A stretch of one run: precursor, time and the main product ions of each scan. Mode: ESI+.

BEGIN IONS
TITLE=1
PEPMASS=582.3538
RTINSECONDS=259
580.372 13
547.414 9
546.409 35
545.396 34
544.395 100
544.300 8
512.366 9
460.333 11
458.321 20
324.165 20
322.185 9
321.181 48
310.151 23
308.138 11
307.160 17
306.156 89
280.138 28
238.088 18
224.073 9
220.076 23
210.128 60
194.061 7
END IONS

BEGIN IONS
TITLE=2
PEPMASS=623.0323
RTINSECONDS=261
623.032 100
558.015 28
541.007 9
540.004 87
478.980 4
477.986 35
475.990 19
457.979 5
455.983 18
415.965 13
413.970 13
395.960 4
393.964 20
353.946 5
351.951 9
331.944 11
291.926 4
290.915 5
289.931 7
287.935 4
269.923 4
125.965 4
END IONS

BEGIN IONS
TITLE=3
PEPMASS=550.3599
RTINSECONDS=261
550.358 4
548.345 4
516.391 5
516.366 5
515.387 22
514.384 72
513.371 32
512.368 100
429.309 8
428.307 24
427.294 14
426.291 42
292.142 4
291.168 8
205.089 4
END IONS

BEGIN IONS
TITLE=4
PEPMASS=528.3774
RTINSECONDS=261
510.359 24
508.353 21
472.375 32
346.188 100
303.219 19
277.240 22
260.112 47
223.187 34
221.173 72
203.161 20
170.132 81
153.105 58
137.108 20
137.035 57
135.091 22
123.091 27
123.017 24
111.090 18
109.072 32
105.042 21
95.055 33
84.049 19
END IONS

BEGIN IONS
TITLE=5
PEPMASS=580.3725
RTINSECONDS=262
580.373 6
546.406 22
545.399 38
544.395 100
544.300 6
542.382 8
512.369 16
460.333 7
458.320 21
426.292 6
346.190 11
324.166 8
322.185 8
321.180 43
310.150 7
307.160 14
306.156 91
280.139 14
238.089 10
235.103 6
220.078 16
210.129 25
END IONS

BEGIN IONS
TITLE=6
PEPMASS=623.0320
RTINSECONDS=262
623.031 100
558.016 27
541.007 9
540.004 86
477.986 31
475.991 17
457.979 5
455.982 16
415.967 12
413.971 12
393.964 18
373.957 4
351.951 8
331.944 10
291.927 4
290.916 4
289.932 6
287.935 3
269.924 4
125.966 4
END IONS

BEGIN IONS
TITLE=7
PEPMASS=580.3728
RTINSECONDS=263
580.375 10
546.404 15
545.398 36
544.395 100
512.370 18
460.334 4
459.324 6
458.321 19
426.290 4
346.191 10
324.169 4
322.184 12
321.181 46
308.135 4
307.160 16
306.157 90
280.140 9
238.090 5
236.108 5
235.102 9
220.077 15
210.129 19
END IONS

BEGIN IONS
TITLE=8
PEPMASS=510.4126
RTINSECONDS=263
459.399 6
458.394 18
306.268 5
290.245 6
289.241 9
264.227 24
263.223 100
261.243 4
170.133 9
153.104 7
138.042 3
135.055 7
123.055 3
121.075 4
109.037 20
84.049 4
END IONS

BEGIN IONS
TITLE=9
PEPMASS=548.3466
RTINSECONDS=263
548.349 4
546.404 6
545.402 14
515.389 13
514.384 75
513.371 33
512.368 100
429.310 5
428.308 30
427.296 10
426.292 52
291.170 11
205.090 3
116.043 6
109.036 3
END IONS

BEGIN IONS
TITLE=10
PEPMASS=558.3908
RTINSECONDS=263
526.351 31
508.355 18
440.280 17
311.201 26
298.189 22
294.121 17
280.176 22
266.161 44
248.149 38
212.110 17
196.113 62
180.082 67
178.104 25
170.133 82
169.101 61
153.104 58
152.084 100
111.017 35
109.036 20
99.051 29
98.031 23
85.034 23
END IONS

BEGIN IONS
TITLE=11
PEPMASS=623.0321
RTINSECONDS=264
623.032 100
558.015 27
541.007 9
540.004 88
478.983 4
477.985 34
475.989 16
457.979 6
455.983 17
415.966 12
413.970 13
395.961 4
393.963 19
373.956 4
353.946 4
351.950 7
331.944 11
291.927 4
289.930 6
269.925 4
END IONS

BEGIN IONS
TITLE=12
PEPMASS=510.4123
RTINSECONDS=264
459.400 6
458.394 18
306.265 3
289.240 11
264.226 22
263.223 100
170.133 9
153.105 6
135.055 6
121.076 3
110.042 3
109.037 24
81.037 3
END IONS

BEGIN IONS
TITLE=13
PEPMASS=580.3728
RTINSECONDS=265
580.374 8
547.405 4
546.403 21
545.398 46
544.395 100
542.378 3
513.375 3
512.369 30
460.330 5
459.323 6
458.320 22
426.291 12
346.191 7
322.186 11
321.181 44
307.160 16
306.156 97
280.139 4
236.109 3
235.101 10
220.077 17
210.129 16
END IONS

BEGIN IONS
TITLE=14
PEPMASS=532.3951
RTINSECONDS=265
532.393 5
514.385 4
500.367 9
347.193 20
346.190 100
261.114 4
260.111 31
END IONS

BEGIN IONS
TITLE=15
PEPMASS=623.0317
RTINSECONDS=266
623.031 100
558.015 27
541.006 11
540.004 90
478.984 4
477.985 35
475.990 21
457.978 6
455.983 18
415.966 11
413.970 13
395.960 5
393.963 21
353.947 4
351.950 7
333.940 4
331.944 10
290.915 4
289.931 8
287.936 4
END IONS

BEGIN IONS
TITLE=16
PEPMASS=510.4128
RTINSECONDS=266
459.397 5
458.394 16
332.282 3
306.266 4
306.243 3
290.245 4
289.238 11
264.227 16
263.223 100
170.133 12
153.104 8
135.055 7
123.055 4
121.074 5
109.037 21
95.055 3
END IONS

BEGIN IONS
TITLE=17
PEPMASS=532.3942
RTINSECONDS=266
532.394 7
530.379 5
514.381 5
501.368 3
500.371 6
446.318 4
428.307 3
348.196 5
347.193 26
346.189 100
292.171 4
291.168 11
261.114 7
260.111 34
166.063 4
153.104 5
END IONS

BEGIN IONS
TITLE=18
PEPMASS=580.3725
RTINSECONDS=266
580.372 7
546.399 13
545.398 38
544.395 100
542.386 3
513.370 5
512.367 36
460.334 5
459.323 4
458.319 19
426.292 10
346.188 6
322.184 9
321.180 42
307.158 10
306.156 71
302.159 4
280.138 4
235.103 7
220.077 15
210.128 10
END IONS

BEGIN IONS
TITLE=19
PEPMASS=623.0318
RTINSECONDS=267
623.031 100
559.019 4
558.015 31
541.008 11
540.004 95
478.982 4
477.985 35
475.989 21
457.980 6
455.983 20
415.966 14
413.970 14
395.961 4
393.964 21
373.958 4
353.947 4
351.950 8
331.944 13
311.935 4
291.927 4
289.931 7
125.965 4
END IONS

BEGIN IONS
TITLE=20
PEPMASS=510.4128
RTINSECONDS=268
459.398 6
458.395 22
306.266 4
289.240 12
264.226 26
263.223 100
261.246 3
245.211 4
170.133 12
153.104 8
137.071 4
135.055 6
111.017 5
109.037 25
107.057 3
97.034 3
81.037 3
END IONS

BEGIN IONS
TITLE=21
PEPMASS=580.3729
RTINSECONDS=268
580.373 10
547.408 7
546.406 16
546.377 15
545.398 40
544.395 100
513.369 14
512.368 100
460.332 7
459.323 6
458.320 27
426.292 38
322.185 9
321.180 53
307.159 18
306.156 93
302.159 11
280.139 7
235.102 12
220.078 18
216.082 5
210.129 16
END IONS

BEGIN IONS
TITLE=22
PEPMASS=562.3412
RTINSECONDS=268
562.343 21
528.364 47
526.354 28
508.351 31
442.291 25
440.292 31
438.305 18
285.207 19
257.213 22
250.164 17
223.189 66
205.178 30
170.132 48
153.105 100
137.034 17
135.093 20
131.995 22
123.090 17
111.089 19
109.073 20
95.055 22
84.050 27
END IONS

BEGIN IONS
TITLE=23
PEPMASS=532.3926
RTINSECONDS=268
532.395 8
530.380 4
530.322 7
514.377 4
501.374 3
500.368 9
480.360 3
444.377 7
428.306 4
347.194 16
346.189 100
292.172 6
291.168 42
261.114 5
260.111 34
252.143 4
220.113 5
205.089 9
166.065 9
162.066 5
153.105 11
84.049 3
END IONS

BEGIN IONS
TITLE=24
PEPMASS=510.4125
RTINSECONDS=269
459.400 8
458.393 17
306.264 5
289.243 6
264.227 20
263.223 100
245.210 6
170.132 15
153.104 18
137.036 6
135.092 5
135.055 10
111.053 8
111.016 16
110.043 4
109.073 5
109.037 40
97.072 7
95.056 7
84.049 7
81.038 7
79.022 4
END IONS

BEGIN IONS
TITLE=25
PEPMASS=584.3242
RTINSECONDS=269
548.346 5
546.406 5
544.394 3
514.378 9
513.371 33
512.368 100
428.305 3
427.298 10
426.292 40
306.157 4
302.161 12
210.128 4
END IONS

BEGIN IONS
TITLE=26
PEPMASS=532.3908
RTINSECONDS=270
532.394 13
530.377 9
530.324 17
517.312 7
497.371 10
496.373 35
446.321 8
444.375 7
383.248 9
347.192 8
346.189 57
292.170 13
291.169 100
260.111 19
252.146 7
208.114 8
205.089 22
170.132 8
166.064 9
162.067 17
153.104 21
149.057 7
END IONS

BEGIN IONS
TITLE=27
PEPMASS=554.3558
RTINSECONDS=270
518.379 15
515.385 5
514.389 3
294.148 4
293.143 17
292.139 100
206.061 16
150.067 3
END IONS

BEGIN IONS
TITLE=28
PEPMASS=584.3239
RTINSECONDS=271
548.346 5
546.406 6
545.399 8
544.396 4
515.387 4
514.381 15
513.372 35
512.368 100
428.306 4
427.296 11
426.293 39
306.155 6
302.162 13
280.137 3
216.083 4
210.129 11
END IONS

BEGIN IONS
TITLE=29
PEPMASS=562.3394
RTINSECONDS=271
530.381 45
528.363 50
510.360 23
508.352 40
476.265 21
442.290 32
440.286 31
321.185 21
223.188 73
222.094 22
222.057 27
220.078 20
205.176 46
190.063 47
170.133 44
154.108 21
153.103 100
149.109 28
135.091 26
109.073 26
95.056 20
84.049 40
END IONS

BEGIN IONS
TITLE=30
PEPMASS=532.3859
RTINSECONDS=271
532.392 8
530.378 12
530.326 14
498.379 8
497.377 40
496.373 100
480.356 8
444.376 13
444.303 11
383.250 13
346.191 9
292.169 8
291.168 60
275.223 6
220.113 8
208.114 7
206.096 6
205.089 8
193.102 6
170.133 7
166.063 12
153.105 19
END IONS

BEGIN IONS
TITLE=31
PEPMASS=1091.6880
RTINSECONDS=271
580.376 11
548.340 9
532.396 12
532.342 9
512.369 13
496.374 26
439.283 9
327.201 13
326.196 100
295.173 12
294.172 24
291.168 11
214.109 8
213.106 26
211.127 10
210.131 11
185.106 9
181.076 9
168.080 9
144.042 16
142.061 13
126.030 13
END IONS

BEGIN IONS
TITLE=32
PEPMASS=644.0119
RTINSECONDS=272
644.009 8
641.572 5
584.347 5
514.351 6
513.372 18
512.370 33
426.286 11
391.184 5
390.190 21
389.186 100
389.117 5
311.285 5
280.120 28
258.133 13
255.220 7
241.124 27
176.085 6
83.017 7
END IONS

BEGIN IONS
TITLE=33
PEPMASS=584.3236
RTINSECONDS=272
550.347 3
548.346 6
546.400 3
545.399 9
544.396 7
514.373 10
513.371 31
512.368 100
427.296 12
426.291 38
321.178 4
306.158 8
302.161 12
216.081 3
210.129 4
END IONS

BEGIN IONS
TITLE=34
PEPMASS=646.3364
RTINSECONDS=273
646.335 100
644.018 3
514.364 3
513.374 4
512.371 9
391.192 4
390.186 17
389.186 84
281.121 4
280.117 29
258.134 5
241.126 7
176.086 7
END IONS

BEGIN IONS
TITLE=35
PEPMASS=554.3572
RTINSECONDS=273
519.385 5
518.379 11
515.386 6
514.383 8
429.311 3
293.144 18
292.140 100
206.061 14
166.062 4
END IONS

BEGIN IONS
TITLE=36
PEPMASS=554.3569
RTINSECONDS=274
518.378 14
515.386 5
514.383 5
500.365 3
293.143 16
292.139 100
206.060 17
166.064 4
END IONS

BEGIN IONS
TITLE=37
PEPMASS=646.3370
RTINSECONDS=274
646.333 100
644.010 6
643.443 4
544.391 4
514.352 4
390.189 15
389.188 63
281.124 6
280.117 32
241.124 5
177.090 3
176.085 7
100.085 3
83.018 5
END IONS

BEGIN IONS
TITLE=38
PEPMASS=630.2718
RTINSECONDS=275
550.340 3
548.349 6
514.369 11
513.371 26
512.368 100
427.294 8
426.292 39
302.163 12
END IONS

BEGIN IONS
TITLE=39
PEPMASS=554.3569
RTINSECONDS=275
519.386 4
518.380 11
517.408 4
516.399 5
515.389 6
514.384 5
500.367 4
430.323 3
414.290 4
327.237 4
293.144 16
292.139 100
206.060 15
166.064 4
153.106 3
END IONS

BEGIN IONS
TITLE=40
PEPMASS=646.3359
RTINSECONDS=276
646.333 100
644.017 6
544.396 3
515.352 4
514.349 6
390.189 18
389.187 75
281.125 5
280.118 20
241.126 12
177.091 3
176.086 10
83.017 4
END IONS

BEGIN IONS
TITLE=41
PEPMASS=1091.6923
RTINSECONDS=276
621.376 7
582.375 9
581.377 11
580.375 23
568.370 6
544.399 13
535.320 7
327.201 21
326.196 100
295.178 9
294.170 44
229.138 8
213.105 40
211.126 7
210.131 7
185.108 11
181.077 13
168.080 6
153.079 8
144.042 12
142.063 20
126.030 13
END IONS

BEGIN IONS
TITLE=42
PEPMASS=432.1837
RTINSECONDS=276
399.200 4
398.201 33
397.209 15
396.204 100
361.230 4
360.228 18
264.130 5
236.093 3
182.042 9
169.034 8
126.010 4
114.102 3
END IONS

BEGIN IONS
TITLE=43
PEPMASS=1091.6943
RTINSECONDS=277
581.374 12
580.377 16
545.403 8
544.396 20
512.364 8
327.199 28
326.197 100
320.179 6
295.172 9
294.169 47
213.106 41
211.127 17
210.131 12
185.109 13
181.076 6
153.078 8
144.042 19
142.062 25
126.029 13
116.044 7
114.062 10
100.083 8
END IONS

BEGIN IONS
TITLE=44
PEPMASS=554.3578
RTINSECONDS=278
519.379 6
518.379 15
517.398 6
516.399 19
515.388 12
514.387 10
500.363 3
492.359 3
430.323 10
429.314 5
428.304 4
327.233 10
293.144 15
292.139 100
206.060 28
169.100 4
153.104 4
END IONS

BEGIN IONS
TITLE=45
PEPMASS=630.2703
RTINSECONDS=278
548.350 4
515.355 8
514.349 40
513.373 37
512.367 100
427.297 9
426.292 37
304.139 3
302.164 6
216.083 5
111.015 5
END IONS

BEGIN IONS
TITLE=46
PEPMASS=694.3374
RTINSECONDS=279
694.337 100
476.184 2
391.186 3
390.189 12
389.187 55
330.123 2
329.122 9
328.121 40
311.281 4
307.141 3
306.134 7
292.142 3
241.124 8
131.023 7
END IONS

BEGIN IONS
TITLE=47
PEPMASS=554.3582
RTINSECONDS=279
520.379 4
518.379 16
517.398 14
516.399 28
515.386 14
514.385 21
513.369 5
500.377 4
430.325 13
428.310 5
329.185 7
328.240 4
328.182 6
327.234 45
293.144 14
292.140 100
207.062 4
206.060 21
166.061 12
153.103 4
151.049 5
133.075 5
END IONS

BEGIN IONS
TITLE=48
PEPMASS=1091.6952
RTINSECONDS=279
581.377 11
580.370 12
568.372 7
544.398 9
535.325 5
532.386 5
407.256 5
340.217 6
327.203 13
326.197 100
295.171 5
294.169 30
214.113 5
213.105 37
211.126 7
210.131 10
183.093 5
181.075 6
144.041 5
142.063 15
126.029 10
114.063 9
END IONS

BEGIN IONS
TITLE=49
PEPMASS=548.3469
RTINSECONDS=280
546.412 9
516.393 9
515.388 7
514.382 31
513.369 14
512.369 41
494.358 5
480.339 6
460.369 9
428.304 8
426.296 12
329.181 14
328.179 100
306.156 8
273.155 15
207.085 7
170.131 6
162.067 6
153.104 9
142.063 6
116.044 9
84.048 8
END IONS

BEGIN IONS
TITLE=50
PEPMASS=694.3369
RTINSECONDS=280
694.336 100
637.305 2
581.233 2
564.237 2
391.188 3
390.190 11
389.187 54
329.123 10
328.121 33
306.137 9
241.126 4
189.033 2
176.087 2
132.028 3
131.024 14
END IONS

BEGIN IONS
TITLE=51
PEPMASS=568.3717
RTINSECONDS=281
566.370 3
534.402 5
533.397 26
532.394 96
530.407 8
530.375 8
529.402 31
528.400 18
514.383 5
498.355 5
447.323 11
446.318 48
443.329 11
442.320 8
346.188 3
294.146 6
293.144 30
292.140 100
206.059 19
170.133 4
END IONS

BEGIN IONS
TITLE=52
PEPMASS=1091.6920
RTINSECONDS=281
1091.695 6
581.383 7
580.373 15
568.368 6
564.376 6
545.394 6
544.397 13
528.399 6
439.287 9
340.210 7
327.199 23
326.197 100
294.169 27
213.107 43
211.127 10
210.132 9
185.107 8
181.078 9
144.041 9
142.061 23
126.028 12
114.063 8
END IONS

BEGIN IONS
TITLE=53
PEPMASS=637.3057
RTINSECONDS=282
637.306 33
583.248 6
582.245 30
581.242 100
551.265 6
527.184 3
526.182 11
525.179 36
469.111 9
394.082 7
393.080 38
338.019 6
337.014 36
239.033 5
147.094 6
END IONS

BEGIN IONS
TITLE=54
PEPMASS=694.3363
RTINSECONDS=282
694.337 100
638.313 2
637.303 8
582.246 3
581.240 12
525.174 2
391.193 2
390.191 15
389.186 58
329.124 9
328.120 38
307.142 2
306.137 7
241.124 6
131.024 12
END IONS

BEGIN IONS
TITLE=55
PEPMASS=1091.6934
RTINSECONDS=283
582.371 6
580.369 12
564.380 7
535.328 6
528.403 11
514.388 6
327.201 13
326.196 100
295.171 9
294.169 34
214.109 10
213.107 30
211.129 9
210.128 7
195.095 6
185.109 8
181.078 9
144.042 10
142.062 16
126.028 10
114.065 7
100.082 6
END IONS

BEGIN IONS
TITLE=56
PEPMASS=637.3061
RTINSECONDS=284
637.305 33
583.248 6
582.245 35
581.242 100
526.181 10
525.178 38
469.114 9
394.085 7
393.079 37
338.018 4
337.014 38
239.032 5
147.093 8
END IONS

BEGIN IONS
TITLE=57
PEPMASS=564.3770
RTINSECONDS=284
532.393 3
530.408 5
529.403 35
528.399 100
443.329 7
442.323 31
292.140 5
153.105 3
END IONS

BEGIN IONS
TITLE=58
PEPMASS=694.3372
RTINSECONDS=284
694.336 100
659.287 7
638.305 8
637.304 20
582.245 11
581.242 31
526.179 2
525.180 8
393.077 4
391.193 1
390.189 13
389.186 49
337.017 3
329.128 7
328.121 35
306.137 4
241.123 5
189.034 3
176.084 2
131.023 11
END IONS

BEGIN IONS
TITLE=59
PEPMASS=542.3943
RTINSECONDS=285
494.355 19
493.357 23
492.358 60
456.379 20
327.234 27
323.204 23
304.249 17
297.204 17
295.205 49
287.225 22
260.230 17
259.229 100
170.132 40
153.104 28
153.067 14
147.093 23
135.055 27
133.076 26
119.058 54
107.057 26
105.040 19
93.040 17
END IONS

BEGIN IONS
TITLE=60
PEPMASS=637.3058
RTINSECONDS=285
637.306 26
583.248 6
582.245 34
581.242 100
526.182 13
525.178 40
469.114 11
394.083 7
393.080 39
338.017 4
337.014 40
239.032 6
147.094 7
END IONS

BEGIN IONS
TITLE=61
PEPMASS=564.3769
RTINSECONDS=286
530.407 6
529.403 35
528.400 100
508.350 4
443.329 10
442.324 37
344.174 3
292.140 9
223.188 4
170.134 4
153.105 7
109.073 4
END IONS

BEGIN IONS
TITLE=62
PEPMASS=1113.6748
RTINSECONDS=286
1113.676 89
1098.676 6
1097.668 21
1096.667 53
1095.663 100
1083.671 4
1082.646 8
1081.652 14
1063.647 5
909.537 6
584.319 6
550.354 3
548.342 7
532.392 4
529.406 3
528.396 3
516.400 3
514.371 3
513.374 3
512.368 12
292.138 3
END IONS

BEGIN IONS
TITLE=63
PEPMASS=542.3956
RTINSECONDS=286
492.357 82
327.236 37
323.199 37
304.252 39
297.203 30
295.209 48
287.224 47
260.231 30
259.227 100
170.133 43
161.111 26
153.104 72
153.069 28
147.094 30
135.055 53
133.075 30
119.058 89
109.073 24
107.057 29
105.041 37
95.055 40
93.040 29
END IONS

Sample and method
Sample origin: Moorena bouillonii
Instrument: impact HD
Shrimp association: nonshrimp
Setting: Guam
Extract: dichloromethane-methanol (2:1)
Material: cyanobacterial biomass
Latitude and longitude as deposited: 13.44 N, 144.64 E
Data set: Moorena bouillonii extracts
MassIVE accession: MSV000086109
